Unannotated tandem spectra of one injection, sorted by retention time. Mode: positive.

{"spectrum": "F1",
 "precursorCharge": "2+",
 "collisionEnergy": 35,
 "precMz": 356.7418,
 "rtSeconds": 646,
 "moz": [57.0700,149.9706,149.9795,149.9969,150.0057,156.9753,173.5464,250.3217,308.6756,669.4326],
 "intensity": [100,77,67,95,62,69,99,68,56,70]}

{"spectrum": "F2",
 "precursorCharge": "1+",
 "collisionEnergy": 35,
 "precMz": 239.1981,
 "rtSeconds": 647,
 "moz": [84.9554,119.1369,129.9269,137.1389,239.1989],
 "intensity": [10,12,11,11,100]}

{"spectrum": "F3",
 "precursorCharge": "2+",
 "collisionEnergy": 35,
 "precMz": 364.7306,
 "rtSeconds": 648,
 "moz": [136.9317,154.9422,192.9582,210.9687,431.1886,447.1833,448.1873,449.1994,450.2039,685.4140],
 "intensity": [79,57,28,52,40,37,25,100,24,40]}

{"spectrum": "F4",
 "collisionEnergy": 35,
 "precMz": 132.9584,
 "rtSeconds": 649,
 "moz": [68.9825,72.9865,73.0652,86.9932,91.0245,100.9990,101.0088,105.0037,115.9222,119.0194],
 "intensity": [66,7,14,100,10,7,16,84,6,47]}

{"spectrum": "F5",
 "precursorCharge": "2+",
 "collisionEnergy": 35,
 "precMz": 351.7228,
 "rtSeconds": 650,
 "moz": [136.9317,154.9420,172.9529,192.9579,210.9688,228.9792,431.1887,449.1999,450.2027,659.3989],
 "intensity": [51,51,20,19,34,22,28,100,21,28]}

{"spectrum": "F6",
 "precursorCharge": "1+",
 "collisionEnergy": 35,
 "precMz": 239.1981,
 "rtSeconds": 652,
 "moz": [68.9055,159.1829,239.1991],
 "intensity": [15,16,100]}

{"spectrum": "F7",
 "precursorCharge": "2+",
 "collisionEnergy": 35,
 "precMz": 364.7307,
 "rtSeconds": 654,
 "moz": [136.9316,154.9423,172.9531,192.9580,210.9686,431.1873,447.1839,449.1992,475.2148,685.4141],
 "intensity": [81,63,29,36,62,32,35,100,55,42]}

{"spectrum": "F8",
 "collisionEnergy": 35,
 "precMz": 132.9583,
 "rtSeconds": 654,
 "moz": [68.9826,73.0137,73.0650,74.0402,86.9932,91.0242,101.0087,105.0038,107.9072,119.0193],
 "intensity": [63,7,22,7,100,12,17,84,6,41]}

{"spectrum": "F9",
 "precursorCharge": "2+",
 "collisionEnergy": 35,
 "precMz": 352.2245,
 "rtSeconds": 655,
 "moz": [136.9315,154.9421,172.9528,192.9576,210.9684,228.9795,431.1898,449.1992,450.2039,659.3981],
 "intensity": [46,43,22,12,27,10,26,100,14,27]}

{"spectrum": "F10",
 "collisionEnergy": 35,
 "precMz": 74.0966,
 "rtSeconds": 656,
 "moz": [59.9763,60.6117,61.0883,70.3142,74.0968],
 "intensity": [5,3,4,4,100]}

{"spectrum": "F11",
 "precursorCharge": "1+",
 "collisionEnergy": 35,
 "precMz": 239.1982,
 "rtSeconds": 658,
 "moz": [57.0701,67.0546,81.0702,90.9276,91.0074,239.1987],
 "intensity": [11,16,15,10,12,100]}

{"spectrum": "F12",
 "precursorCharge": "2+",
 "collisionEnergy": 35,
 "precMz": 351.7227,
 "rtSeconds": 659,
 "moz": [74.0968,136.9314,154.9424,165.6438,172.9531,210.9686,431.1891,449.2003,450.2030,659.3975],
 "intensity": [19,49,28,18,37,44,19,100,26,49]}

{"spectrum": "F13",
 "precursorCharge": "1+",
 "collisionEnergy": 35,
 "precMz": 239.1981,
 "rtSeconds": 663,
 "moz": [52.9206,57.8960,63.0926,194.9432,239.1986],
 "intensity": [14,13,15,13,100]}

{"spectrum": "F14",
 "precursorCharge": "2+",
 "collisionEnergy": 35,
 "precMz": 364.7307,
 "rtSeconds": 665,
 "moz": [136.9316,154.9423,172.9529,192.9579,210.9686,429.1730,431.1882,447.1835,449.1991,685.4138],
 "intensity": [66,49,26,28,49,21,26,35,100,46]}

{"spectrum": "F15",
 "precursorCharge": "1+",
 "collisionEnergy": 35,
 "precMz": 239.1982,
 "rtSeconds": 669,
 "moz": [57.0701,175.9248,239.1987],
 "intensity": [17,14,100]}

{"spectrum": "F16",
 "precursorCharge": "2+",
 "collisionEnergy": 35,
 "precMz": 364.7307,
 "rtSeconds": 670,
 "moz": [136.9316,154.9422,172.9529,192.9579,210.9686,431.1885,447.1835,449.1993,450.2025,685.4140],
 "intensity": [56,50,21,23,39,31,22,100,22,39]}

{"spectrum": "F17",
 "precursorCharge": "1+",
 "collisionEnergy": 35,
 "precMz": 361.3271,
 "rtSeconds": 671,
 "moz": [107.0899,126.1192,361.3285],
 "intensity": [7,8,100]}

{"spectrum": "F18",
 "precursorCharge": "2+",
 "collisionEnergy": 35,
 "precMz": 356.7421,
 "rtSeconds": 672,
 "moz": [57.0701,153.2276,156.9751,173.5364,182.0070,194.9909,431.2081,590.1774,669.4382,670.4389],
 "intensity": [75,45,100,93,51,46,68,47,96,62]}

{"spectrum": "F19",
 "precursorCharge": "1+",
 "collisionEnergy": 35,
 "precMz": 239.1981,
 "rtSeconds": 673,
 "moz": [66.0448,83.9761,90.1031,160.1563,187.1501,198.1522,239.1987],
 "intensity": [15,17,17,17,19,15,100]}

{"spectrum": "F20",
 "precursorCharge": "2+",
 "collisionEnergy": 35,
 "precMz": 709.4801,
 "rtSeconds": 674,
 "moz": [95.0860,290.9352,449.1990,529.1649,549.4897,550.4931,570.1926,572.2080,709.4819,869.4756],
 "intensity": [12,17,22,12,100,27,11,22,16,13]}

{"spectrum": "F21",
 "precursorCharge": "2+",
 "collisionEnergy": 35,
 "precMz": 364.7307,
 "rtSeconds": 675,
 "moz": [136.9316,154.9422,172.9529,192.9580,210.9686,431.1884,447.1835,449.1992,450.2027,685.4139],
 "intensity": [57,47,19,23,37,34,18,100,23,37]}

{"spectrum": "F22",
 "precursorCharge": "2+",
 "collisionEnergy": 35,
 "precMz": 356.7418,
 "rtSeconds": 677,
 "moz": [57.0702,63.6488,69.0701,95.0859,156.9749,182.0064,185.7430,194.9904,431.2063,669.4360],
 "intensity": [37,28,29,31,82,59,28,40,49,100]}

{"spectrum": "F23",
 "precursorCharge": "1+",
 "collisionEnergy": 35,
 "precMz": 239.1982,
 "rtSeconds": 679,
 "moz": [89.0489,89.0600,239.1991],
 "intensity": [19,32,100]}

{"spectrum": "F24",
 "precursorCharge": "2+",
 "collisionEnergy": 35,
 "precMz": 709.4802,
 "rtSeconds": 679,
 "moz": [81.0703,95.0859,290.9351,449.1991,529.1656,549.4895,550.4930,570.1924,572.2083,709.4857],
 "intensity": [11,12,19,16,12,100,26,13,19,14]}

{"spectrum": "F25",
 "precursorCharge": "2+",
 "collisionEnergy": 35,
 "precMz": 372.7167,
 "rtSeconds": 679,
 "moz": [57.0702,71.0859,156.9754,182.0070,213.9569,226.9408,238.0334,431.2059,669.4362,670.4395],
 "intensity": [43,33,45,41,62,38,33,44,100,56]}

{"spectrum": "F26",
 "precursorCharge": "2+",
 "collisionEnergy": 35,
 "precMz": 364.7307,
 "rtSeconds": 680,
 "moz": [136.9316,154.9422,172.9528,192.9580,210.9685,431.1884,447.1833,449.1991,685.4139,686.4169],
 "intensity": [55,45,21,19,35,28,18,100,38,20]}

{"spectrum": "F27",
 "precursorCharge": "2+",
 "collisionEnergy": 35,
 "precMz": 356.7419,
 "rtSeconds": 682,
 "moz": [57.0701,69.0703,83.0860,95.0859,97.1016,303.3058,310.3125,321.3161,338.3429,339.3461],
 "intensity": [16,21,26,17,23,16,19,26,100,37]}

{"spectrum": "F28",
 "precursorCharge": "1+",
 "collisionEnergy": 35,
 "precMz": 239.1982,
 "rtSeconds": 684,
 "moz": [55.9181,72.9872,104.9629,239.1991],
 "intensity": [14,18,14,100]}

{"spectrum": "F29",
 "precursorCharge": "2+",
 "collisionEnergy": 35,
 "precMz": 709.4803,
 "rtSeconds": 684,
 "moz": [81.0703,290.9352,449.1991,529.1656,549.4897,550.4930,570.1923,572.2081,709.4856,869.4747],
 "intensity": [11,17,18,15,100,25,12,19,13,10]}

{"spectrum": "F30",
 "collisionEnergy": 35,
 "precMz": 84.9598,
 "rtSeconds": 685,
 "moz": [55.4102,57.7883,58.0089,61.5180,68.3036,69.7533,73.4106,77.8505],
 "intensity": [78,89,82,93,100,85,91,79]}

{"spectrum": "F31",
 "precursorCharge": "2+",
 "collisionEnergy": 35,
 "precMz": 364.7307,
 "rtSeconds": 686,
 "moz": [136.9316,154.9422,172.9528,192.9579,210.9686,431.1887,449.1992,450.2024,685.4140,686.4178],
 "intensity": [57,46,20,21,35,31,100,20,41,18]}

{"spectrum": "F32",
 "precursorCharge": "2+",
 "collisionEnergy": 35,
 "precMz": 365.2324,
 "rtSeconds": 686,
 "moz": [136.9316,154.9422,172.9528,192.9579,210.9685,431.1883,449.1990,450.2025,685.4138,686.4174],
 "intensity": [56,48,20,23,37,31,100,20,36,16]}

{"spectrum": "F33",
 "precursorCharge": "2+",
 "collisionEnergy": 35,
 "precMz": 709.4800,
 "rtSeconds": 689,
 "moz": [95.0859,290.9352,449.1992,529.1656,549.4898,550.4933,570.1929,572.2083,709.4838,869.4753],
 "intensity": [14,18,17,13,100,21,12,23,13,12]}

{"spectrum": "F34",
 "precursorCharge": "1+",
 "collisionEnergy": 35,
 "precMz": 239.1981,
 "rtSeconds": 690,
 "moz": [51.0234,53.9653,154.0728,195.8179,239.1989],
 "intensity": [14,14,13,13,100]}

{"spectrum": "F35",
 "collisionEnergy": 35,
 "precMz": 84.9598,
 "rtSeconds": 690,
 "moz": [50.6256,51.4158,51.7730,52.4048,75.0524],
 "intensity": [82,91,85,92,100]}

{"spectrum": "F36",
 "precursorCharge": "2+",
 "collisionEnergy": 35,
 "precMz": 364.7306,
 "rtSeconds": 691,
 "moz": [136.9316,154.9422,172.9529,192.9580,210.9686,431.1887,449.1992,450.2025,685.4141,686.4169],
 "intensity": [55,46,21,22,39,31,100,19,37,16]}

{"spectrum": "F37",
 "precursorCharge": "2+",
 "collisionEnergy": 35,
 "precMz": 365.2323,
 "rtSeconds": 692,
 "moz": [136.9316,154.9422,172.9529,192.9580,210.9686,431.1885,447.1839,449.1992,450.2028,685.4141],
 "intensity": [59,49,23,21,42,32,15,100,20,39]}

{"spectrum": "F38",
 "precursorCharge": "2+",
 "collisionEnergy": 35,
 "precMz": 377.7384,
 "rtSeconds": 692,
 "moz": [136.9316,154.9422,192.9579,210.9686,321.2112,447.1831,457.2041,458.2075,475.2149,476.2182],
 "intensity": [29,23,15,24,14,12,57,12,100,22]}

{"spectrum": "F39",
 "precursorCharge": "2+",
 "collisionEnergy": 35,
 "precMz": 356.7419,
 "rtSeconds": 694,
 "moz": [57.0701,69.0701,83.0859,156.9753,182.0071,223.0104,338.3431,493.5324,617.1805,670.4450],
 "intensity": [41,73,61,47,65,43,100,44,43,51]}

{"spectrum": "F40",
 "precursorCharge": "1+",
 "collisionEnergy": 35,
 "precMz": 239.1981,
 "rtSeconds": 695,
 "moz": [196.0949,196.1048,225.8990,239.1992],
 "intensity": [13,14,15,100]}

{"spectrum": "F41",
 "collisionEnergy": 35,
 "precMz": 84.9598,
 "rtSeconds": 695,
 "moz": [58.4492],
 "intensity": [100]}

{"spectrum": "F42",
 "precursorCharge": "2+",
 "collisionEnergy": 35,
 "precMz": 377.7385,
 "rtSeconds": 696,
 "moz": [136.9316,154.9422,192.9579,210.9686,321.2111,447.1835,457.2042,458.2078,475.2149,476.2182],
 "intensity": [29,23,15,24,12,12,58,14,100,22]}

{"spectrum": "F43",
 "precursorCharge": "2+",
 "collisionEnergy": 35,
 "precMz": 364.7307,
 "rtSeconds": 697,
 "moz": [136.9316,154.9422,172.9528,192.9580,210.9685,431.1887,447.1835,449.1989,450.2025,685.4142],
 "intensity": [56,47,24,22,46,35,22,100,18,43]}

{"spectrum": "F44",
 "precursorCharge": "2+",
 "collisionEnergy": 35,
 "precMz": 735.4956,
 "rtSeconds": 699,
 "moz": [81.0703,95.0860,290.9354,447.1836,457.2043,475.2149,570.1925,575.5056,576.5087,598.2243],
 "intensity": [13,13,11,12,25,44,11,100,26,18]}

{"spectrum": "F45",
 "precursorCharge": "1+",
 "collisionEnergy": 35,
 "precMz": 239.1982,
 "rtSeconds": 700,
 "moz": [71.9769,118.9924,148.8993,157.8807,184.8961,210.2179,239.1987],
 "intensity": [10,13,13,11,12,13,100]}

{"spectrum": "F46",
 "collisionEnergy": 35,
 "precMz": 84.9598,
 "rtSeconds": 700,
 "moz": [59.3508,66.4267,69.1264,69.5648,78.2379],
 "intensity": [90,76,100,83,91]}

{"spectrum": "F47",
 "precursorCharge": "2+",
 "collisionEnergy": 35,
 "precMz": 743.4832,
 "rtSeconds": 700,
 "moz": [81.0703,95.0859,195.0035,549.4897,571.4722,575.5056,576.5089,743.4855],
 "intensity": [5,6,100,13,6,19,6,47]}

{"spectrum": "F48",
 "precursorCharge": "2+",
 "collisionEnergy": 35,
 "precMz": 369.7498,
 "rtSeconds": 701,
 "moz": [57.0702,71.0859,156.9754,182.0070,200.0178,220.0228,431.2068,459.2370,695.4512,696.4516],
 "intensity": [75,64,90,100,63,68,76,83,94,63]}

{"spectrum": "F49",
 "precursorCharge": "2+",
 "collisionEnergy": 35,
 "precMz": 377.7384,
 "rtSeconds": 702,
 "moz": [136.9316,154.9422,192.9579,210.9686,321.2112,447.1835,457.2042,458.2076,475.2149,476.2184],
 "intensity": [29,22,15,25,13,11,60,13,100,22]}

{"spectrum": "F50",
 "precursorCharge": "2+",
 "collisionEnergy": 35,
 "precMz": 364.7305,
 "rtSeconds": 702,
 "moz": [136.9316,154.9423,172.9528,192.9579,210.9686,431.1885,447.1833,449.1992,685.4130,686.4183],
 "intensity": [56,42,20,24,38,28,23,100,38,16]}

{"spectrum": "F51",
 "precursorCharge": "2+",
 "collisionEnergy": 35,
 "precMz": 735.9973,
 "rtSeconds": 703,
 "moz": [69.0703,81.0703,95.0859,290.9351,457.2043,475.2148,547.4736,575.5054,576.5088,598.2242],
 "intensity": [14,18,17,14,30,48,24,100,51,20]}

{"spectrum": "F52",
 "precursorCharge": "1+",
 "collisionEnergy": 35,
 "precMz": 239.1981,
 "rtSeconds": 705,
 "moz": [61.3917,97.8506,101.4548,116.4981,117.3016,157.4809,173.5355,191.8515,207.5132,239.1990],
 "intensity": [10,10,10,12,10,11,23,12,10,100]}

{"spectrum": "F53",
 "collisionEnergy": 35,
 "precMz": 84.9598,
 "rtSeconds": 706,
 "moz": [51.7502,56.9650,58.9868,76.5778,78.3822,80.7861],
 "intensity": [58,100,59,59,54,67]}

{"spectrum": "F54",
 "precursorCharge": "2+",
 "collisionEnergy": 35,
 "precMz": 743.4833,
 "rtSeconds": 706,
 "moz": [81.0704,95.0860,195.0036,549.4896,571.4728,575.5057,576.5090,743.4858],
 "intensity": [6,5,100,14,7,18,5,47]}

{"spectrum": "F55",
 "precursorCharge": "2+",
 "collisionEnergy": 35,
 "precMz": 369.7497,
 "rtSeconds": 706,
 "moz": [57.0702,156.9751,182.0071,200.0171,220.0226,238.0333,431.2051,459.2369,695.4526,696.4564],
 "intensity": [51,86,100,44,48,52,63,94,92,64]}

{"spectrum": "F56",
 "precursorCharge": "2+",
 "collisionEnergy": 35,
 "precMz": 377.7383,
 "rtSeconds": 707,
 "moz": [136.9316,154.9422,192.9579,210.9686,321.2112,447.1837,457.2042,458.2075,475.2149,476.2184],
 "intensity": [29,23,15,25,14,9,57,13,100,23]}

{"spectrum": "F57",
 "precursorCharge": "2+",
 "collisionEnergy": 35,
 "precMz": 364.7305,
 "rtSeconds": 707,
 "moz": [136.9316,154.9424,172.9527,192.9577,210.9685,431.1881,447.1824,449.1990,450.2022,685.4141],
 "intensity": [61,51,19,21,35,28,26,100,20,41]}

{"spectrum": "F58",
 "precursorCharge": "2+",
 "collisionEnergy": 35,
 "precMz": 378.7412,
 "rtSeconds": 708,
 "moz": [136.9316,154.9422,172.9529,192.9580,210.9686,457.2043,458.2076,475.2149,476.2183,477.2200],
 "intensity": [51,42,16,21,42,55,57,94,100,18]}

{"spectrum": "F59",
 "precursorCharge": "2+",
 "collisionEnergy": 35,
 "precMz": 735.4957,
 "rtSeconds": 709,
 "moz": [81.0703,95.0859,457.2039,475.2149,570.1927,575.5054,576.5087,598.2239,735.4996,895.4911],
 "intensity": [12,13,27,40,11,100,23,15,10,10]}

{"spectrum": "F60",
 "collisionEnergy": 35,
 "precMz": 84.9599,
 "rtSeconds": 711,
 "moz": [56.9651,60.2996,67.5224,79.2454,82.7661],
 "intensity": [100,49,45,43,43]}

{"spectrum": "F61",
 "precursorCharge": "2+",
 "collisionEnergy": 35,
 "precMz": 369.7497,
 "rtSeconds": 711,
 "moz": [156.9752,182.0069,194.9913,200.0173,220.0226,238.0333,431.2057,459.2371,695.4513,696.4574],
 "intensity": [80,100,56,55,58,61,71,77,81,64]}

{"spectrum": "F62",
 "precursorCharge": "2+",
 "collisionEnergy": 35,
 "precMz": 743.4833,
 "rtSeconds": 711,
 "moz": [81.0703,95.0859,195.0035,549.4900,571.4722,575.5055,576.5083,743.4859],
 "intensity": [5,6,100,14,7,14,5,49]}

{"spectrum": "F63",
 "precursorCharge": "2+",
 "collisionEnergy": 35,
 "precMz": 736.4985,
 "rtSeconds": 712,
 "moz": [81.0703,95.0860,290.9353,457.2040,475.2153,476.2188,547.4739,575.5056,576.5087,577.5140],
 "intensity": [31,25,22,37,55,25,60,100,79,24]}

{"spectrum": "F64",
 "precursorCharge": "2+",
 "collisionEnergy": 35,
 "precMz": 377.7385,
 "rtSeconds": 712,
 "moz": [136.9316,154.9422,192.9580,210.9686,321.2113,447.1836,457.2043,458.2077,475.2150,476.2184],
 "intensity": [29,23,15,24,15,9,60,12,100,24]}

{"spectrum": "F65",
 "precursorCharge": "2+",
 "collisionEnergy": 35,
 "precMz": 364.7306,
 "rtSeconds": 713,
 "moz": [136.9316,154.9422,172.9530,192.9581,210.9686,431.1881,447.1841,449.1993,450.2023,685.4142],
 "intensity": [64,53,19,29,41,32,24,100,23,39]}

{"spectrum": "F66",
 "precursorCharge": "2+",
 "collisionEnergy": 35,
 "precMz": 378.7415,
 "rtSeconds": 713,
 "moz": [136.9316,154.9422,172.9529,192.9581,210.9685,457.2043,458.2078,475.2150,476.2184,477.2204],
 "intensity": [48,40,16,20,40,52,53,100,99,17]}

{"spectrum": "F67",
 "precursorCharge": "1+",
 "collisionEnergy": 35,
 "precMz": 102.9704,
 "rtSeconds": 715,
 "moz": [54.7381,61.3750,69.1396,69.6718,75.9438,87.7795,90.6464],
 "intensity": [76,81,73,100,81,87,83]}

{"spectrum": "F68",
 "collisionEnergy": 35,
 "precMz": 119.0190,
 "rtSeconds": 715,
 "moz": [58.7440,62.6812,64.3935,75.6991,104.5992],
 "intensity": [95,98,88,100,98]}

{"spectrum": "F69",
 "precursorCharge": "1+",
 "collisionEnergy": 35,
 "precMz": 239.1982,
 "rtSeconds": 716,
 "moz": [64.7251,69.1623,100.2094,108.1035,117.6591,121.1896,189.6075,206.6357,239.1990],
 "intensity": [7,7,7,7,6,7,8,7,100]}

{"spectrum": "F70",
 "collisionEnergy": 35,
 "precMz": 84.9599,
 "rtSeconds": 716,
 "moz": [56.9651,61.6044,62.7006,63.9831,79.5950],
 "intensity": [100,65,74,66,58]}

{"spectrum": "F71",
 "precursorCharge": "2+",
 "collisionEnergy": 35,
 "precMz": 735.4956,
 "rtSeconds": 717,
 "moz": [95.0857,290.9353,447.1827,457.2039,475.2151,575.5057,576.5086,598.2247,735.4985,895.4897],
 "intensity": [11,11,12,24,39,100,28,18,14,11]}

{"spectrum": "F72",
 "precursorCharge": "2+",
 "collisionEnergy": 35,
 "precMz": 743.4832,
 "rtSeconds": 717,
 "moz": [81.0701,176.9929,195.0036,549.4897,571.4712,575.5057,743.4861],
 "intensity": [5,4,100,14,8,5,48]}

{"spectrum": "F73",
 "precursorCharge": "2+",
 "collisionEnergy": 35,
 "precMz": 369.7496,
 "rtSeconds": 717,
 "moz": [57.0701,156.9751,173.5488,182.0071,200.0172,220.0230,238.0331,431.2053,459.2386,695.4503],
 "intensity": [43,77,61,93,37,45,60,36,32,100]}

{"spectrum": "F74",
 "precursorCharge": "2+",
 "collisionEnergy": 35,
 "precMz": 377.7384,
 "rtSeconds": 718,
 "moz": [136.9317,154.9423,172.9528,192.9580,210.9687,321.2113,457.2043,458.2076,475.2151,476.2186],
 "intensity": [27,22,9,14,24,13,58,14,100,23]}

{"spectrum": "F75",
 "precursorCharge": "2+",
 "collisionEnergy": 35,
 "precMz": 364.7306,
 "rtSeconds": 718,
 "moz": [136.9316,154.9424,172.9526,192.9576,210.9685,431.1892,449.1996,450.2018,685.4138,686.4172],
 "intensity": [50,39,21,18,42,31,100,21,36,19]}

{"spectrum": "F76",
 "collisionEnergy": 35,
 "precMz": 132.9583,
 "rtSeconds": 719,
 "moz": [68.9825,73.0651,81.9101,86.9931,88.0218,91.0243,101.0088,105.0038,119.0194,123.0139],
 "intensity": [66,12,5,100,7,13,10,100,62,7]}

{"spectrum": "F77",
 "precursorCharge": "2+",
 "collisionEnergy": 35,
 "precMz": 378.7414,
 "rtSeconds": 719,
 "moz": [136.9316,154.9422,172.9526,192.9579,210.9688,457.2043,458.2078,475.2150,476.2184,477.2199],
 "intensity": [51,44,16,20,42,54,60,100,99,18]}

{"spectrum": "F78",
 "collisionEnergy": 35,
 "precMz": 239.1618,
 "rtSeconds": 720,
 "moz": [53.9788,56.9799,126.1441,158.1167,170.9194,196.1035,225.2072,239.1626],
 "intensity": [17,17,15,17,20,17,18,100]}

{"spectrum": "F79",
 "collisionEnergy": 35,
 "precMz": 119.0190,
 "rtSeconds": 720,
 "moz": [53.4129,64.0322,67.9337,72.0811,73.6904,74.2038,80.2396,81.6503,83.4603],
 "intensity": [73,86,73,100,76,80,83,89,77]}

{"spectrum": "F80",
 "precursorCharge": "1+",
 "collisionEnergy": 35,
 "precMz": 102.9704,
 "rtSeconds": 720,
 "moz": [53.8568,59.0768,59.2122,61.0529,62.5617,68.5056,71.2709,73.6395,78.6150,80.4607],
 "intensity": [78,80,93,100,92,74,79,85,83,86]}

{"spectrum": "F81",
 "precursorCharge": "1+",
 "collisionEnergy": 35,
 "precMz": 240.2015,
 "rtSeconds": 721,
 "moz": [84.9600,153.9646,195.1548,202.8616,240.2026],
 "intensity": [40,37,38,34,100]}

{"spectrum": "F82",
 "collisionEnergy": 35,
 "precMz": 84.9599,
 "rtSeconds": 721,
 "moz": [50.9309,56.9651,78.0714],
 "intensity": [49,100,56]}

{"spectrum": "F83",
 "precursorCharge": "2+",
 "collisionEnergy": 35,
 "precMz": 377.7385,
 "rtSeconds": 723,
 "moz": [136.9317,154.9422,192.9581,210.9689,321.2112,447.1819,457.2046,458.2075,475.2151,476.2188],
 "intensity": [23,20,14,22,11,9,62,11,100,21]}

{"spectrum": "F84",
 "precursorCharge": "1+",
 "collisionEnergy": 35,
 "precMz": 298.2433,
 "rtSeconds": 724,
 "moz": [53.6451,55.3434,56.8652,58.0653,58.5548,63.8506,79.1608,84.9600,109.3655,298.2444],
 "intensity": [5,4,4,5,4,4,5,5,4,100]}

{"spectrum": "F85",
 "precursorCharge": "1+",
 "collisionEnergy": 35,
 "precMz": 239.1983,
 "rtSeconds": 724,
 "moz": [64.0029,95.0861,239.1988],
 "intensity": [5,5,100]}

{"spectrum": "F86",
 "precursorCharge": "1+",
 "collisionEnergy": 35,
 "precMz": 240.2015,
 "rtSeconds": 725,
 "moz": [96.0583,98.1042,129.0884,240.2021],
 "intensity": [41,34,33,100]}

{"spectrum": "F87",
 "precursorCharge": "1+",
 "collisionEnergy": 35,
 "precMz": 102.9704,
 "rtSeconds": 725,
 "moz": [56.9652,72.9924,79.0319,94.0955],
 "intensity": [91,78,90,100]}

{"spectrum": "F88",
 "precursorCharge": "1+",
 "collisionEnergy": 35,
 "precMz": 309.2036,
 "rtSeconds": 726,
 "moz": [54.0468,148.0774,173.1664,216.9017,258.9818,287.3322,309.2050],
 "intensity": [5,6,5,6,6,6,100]}

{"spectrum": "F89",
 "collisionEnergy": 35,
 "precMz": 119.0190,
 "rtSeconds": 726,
 "moz": [50.3556,56.0002,58.1539,59.5237,74.7777,93.9588,94.4997],
 "intensity": [89,92,95,92,95,100,97]}

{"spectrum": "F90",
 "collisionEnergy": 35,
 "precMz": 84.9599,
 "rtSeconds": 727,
 "moz": [56.9650,68.5906,75.7876],
 "intensity": [100,45,45]}

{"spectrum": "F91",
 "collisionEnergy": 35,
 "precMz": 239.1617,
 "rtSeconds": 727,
 "moz": [69.0696,70.0995,84.9601,239.1622],
 "intensity": [20,15,25,100]}

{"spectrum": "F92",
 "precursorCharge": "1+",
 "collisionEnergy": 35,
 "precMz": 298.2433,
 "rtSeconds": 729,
 "moz": [51.9891,58.0654,115.9279,118.1275,123.1063,137.9060,235.2521,250.3068,254.2150,298.2444],
 "intensity": [5,12,5,5,6,5,5,6,5,100]}

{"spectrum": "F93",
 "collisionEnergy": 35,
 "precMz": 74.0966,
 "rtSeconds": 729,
 "moz": [74.0602,74.0968],
 "intensity": [28,100]}

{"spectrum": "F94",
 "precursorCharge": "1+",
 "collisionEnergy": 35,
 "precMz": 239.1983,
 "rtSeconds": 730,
 "moz": [84.9602,230.1071,239.1990],
 "intensity": [8,7,100]}

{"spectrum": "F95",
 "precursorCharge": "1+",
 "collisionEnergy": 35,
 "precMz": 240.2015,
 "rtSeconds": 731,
 "moz": [52.4473,52.5575,53.5228,84.6679,84.9600,98.5921,102.6898,184.4737,208.1717,240.2025],
 "intensity": [43,45,42,47,45,44,43,43,43,100]}

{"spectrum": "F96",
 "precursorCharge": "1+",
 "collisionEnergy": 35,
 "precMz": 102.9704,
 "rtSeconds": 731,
 "moz": [50.4676,52.2765,55.5675,56.5188,58.5339,60.7563,63.7317,73.8947,74.4644],
 "intensity": [88,81,72,81,82,78,75,76,100]}

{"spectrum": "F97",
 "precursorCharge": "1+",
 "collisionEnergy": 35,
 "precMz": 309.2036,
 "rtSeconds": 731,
 "moz": [58.0690,80.9480,84.9599,104.1426,134.8949,150.0016,300.8785,309.2048],
 "intensity": [7,7,10,6,6,6,7,100]}

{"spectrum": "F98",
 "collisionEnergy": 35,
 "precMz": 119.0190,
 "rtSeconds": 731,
 "moz": [54.2173,56.4213,57.1521,58.7400,88.2001],
 "intensity": [88,88,98,100,94]}

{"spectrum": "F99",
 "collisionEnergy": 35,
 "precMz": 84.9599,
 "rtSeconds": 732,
 "moz": [56.9650],
 "intensity": [100]}

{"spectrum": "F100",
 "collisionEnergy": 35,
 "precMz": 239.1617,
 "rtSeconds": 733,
 "moz": [50.9163,50.9229,55.0561,73.0473,84.9599,95.0041,113.9685,194.9780,239.1628],
 "intensity": [13,15,15,14,16,13,15,15,100]}

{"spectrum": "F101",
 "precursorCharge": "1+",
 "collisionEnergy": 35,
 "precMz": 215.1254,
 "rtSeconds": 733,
 "moz": [57.0870,76.0821,76.1067,95.0859,190.1895,215.1262],
 "intensity": [7,8,8,13,8,100]}

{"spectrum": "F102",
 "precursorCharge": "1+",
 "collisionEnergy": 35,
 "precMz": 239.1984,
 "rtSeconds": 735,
 "moz": [66.9199,94.0893,239.1989],
 "intensity": [5,5,100]}

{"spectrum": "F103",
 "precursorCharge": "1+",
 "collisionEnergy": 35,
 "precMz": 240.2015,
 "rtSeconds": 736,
 "moz": [69.8774,70.0608,109.1378,167.9957,240.2023],
 "intensity": [29,29,36,35,100]}

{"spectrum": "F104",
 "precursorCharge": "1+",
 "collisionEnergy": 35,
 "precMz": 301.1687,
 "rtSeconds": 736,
 "moz": [56.9651,84.9601,87.0576,143.1050,153.8092,233.1430,273.1754,286.7418,292.7703,301.1700],
 "intensity": [26,81,15,15,15,24,27,18,18,100]}

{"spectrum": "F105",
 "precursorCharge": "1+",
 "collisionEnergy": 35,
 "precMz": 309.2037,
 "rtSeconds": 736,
 "moz": [67.9984,80.9481,264.9790,304.9240,309.2045],
 "intensity": [6,9,8,8,100]}

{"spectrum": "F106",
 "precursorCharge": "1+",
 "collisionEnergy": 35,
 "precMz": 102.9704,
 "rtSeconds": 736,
 "moz": [57.2062,58.6784,70.7248,74.1784,76.9883],
 "intensity": [88,97,92,85,100]}

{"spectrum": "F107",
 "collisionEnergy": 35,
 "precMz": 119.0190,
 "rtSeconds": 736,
 "moz": [50.9405,55.9105,56.2537,57.1157,60.4929,60.7662,71.1043,71.3934,76.5077,82.4691],
 "intensity": [99,88,91,90,94,92,100,90,95,91]}

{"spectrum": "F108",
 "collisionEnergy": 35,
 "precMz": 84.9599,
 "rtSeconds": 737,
 "moz": [62.6500,68.7953],
 "intensity": [100,91]}

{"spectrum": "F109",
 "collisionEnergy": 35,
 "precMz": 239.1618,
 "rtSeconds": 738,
 "moz": [51.0010,57.0703,73.0105,84.9602,129.1198,155.8902,200.8366,210.0248,222.1914,239.1629],
 "intensity": [21,22,19,24,19,20,19,19,21,100]}

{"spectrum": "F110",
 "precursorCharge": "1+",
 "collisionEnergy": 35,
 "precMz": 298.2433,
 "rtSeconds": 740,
 "moz": [63.9803,79.8874,102.9792,104.0581,109.9213,152.8418,167.1537,255.2153,298.2447],
 "intensity": [5,5,5,5,6,6,5,6,100]}

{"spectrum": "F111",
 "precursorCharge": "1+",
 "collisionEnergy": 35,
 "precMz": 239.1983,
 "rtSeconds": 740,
 "moz": [55.9216,84.9600,89.9775,90.0735,188.8506,212.1840,239.1990],
 "intensity": [6,7,6,7,6,6,100]}

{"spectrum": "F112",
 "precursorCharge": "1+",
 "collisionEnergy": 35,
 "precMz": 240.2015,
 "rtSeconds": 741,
 "moz": [50.0017,92.0493,237.2300,240.2020],
 "intensity": [34,35,35,100]}

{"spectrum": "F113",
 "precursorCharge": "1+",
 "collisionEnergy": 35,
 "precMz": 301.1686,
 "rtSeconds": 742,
 "moz": [56.9650,84.9602,97.0747,115.0125,177.9724,249.8195,268.9221,273.1750,286.9335,301.1698],
 "intensity": [18,95,16,15,14,17,20,25,17,100]}

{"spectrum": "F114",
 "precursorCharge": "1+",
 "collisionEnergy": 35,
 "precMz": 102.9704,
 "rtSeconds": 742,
 "moz": [52.9642,77.0842,77.9142],
 "intensity": [100,99,94]}

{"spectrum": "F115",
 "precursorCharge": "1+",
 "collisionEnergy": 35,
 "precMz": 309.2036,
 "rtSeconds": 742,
 "moz": [74.4412,80.2033,80.9482,95.4884,98.6600,135.7550,249.2094,290.5404,298.5721,309.2045],
 "intensity": [7,7,7,7,7,7,8,7,7,100]}

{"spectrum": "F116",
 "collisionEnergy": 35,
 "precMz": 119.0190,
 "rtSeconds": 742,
 "moz": [58.6938,73.5794,77.5691,79.9272,86.1537,91.2039,94.2685,95.9031],
 "intensity": [93,100,88,87,98,92,86,82]}

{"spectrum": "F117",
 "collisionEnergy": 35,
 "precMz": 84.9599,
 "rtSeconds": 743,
 "moz": [50.3358,52.7406,53.0329,62.6501,78.8535],
 "intensity": [84,79,100,77,90]}

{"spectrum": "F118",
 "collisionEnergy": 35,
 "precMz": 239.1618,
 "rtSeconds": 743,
 "moz": [56.0709,88.9377,239.1625],
 "intensity": [18,17,100]}

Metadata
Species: Vibrio cholerae
Mass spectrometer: Thermo Fusion Orbitrap
Material: bacterial cells
Method: rp pos
Strain: N16961 background
Sample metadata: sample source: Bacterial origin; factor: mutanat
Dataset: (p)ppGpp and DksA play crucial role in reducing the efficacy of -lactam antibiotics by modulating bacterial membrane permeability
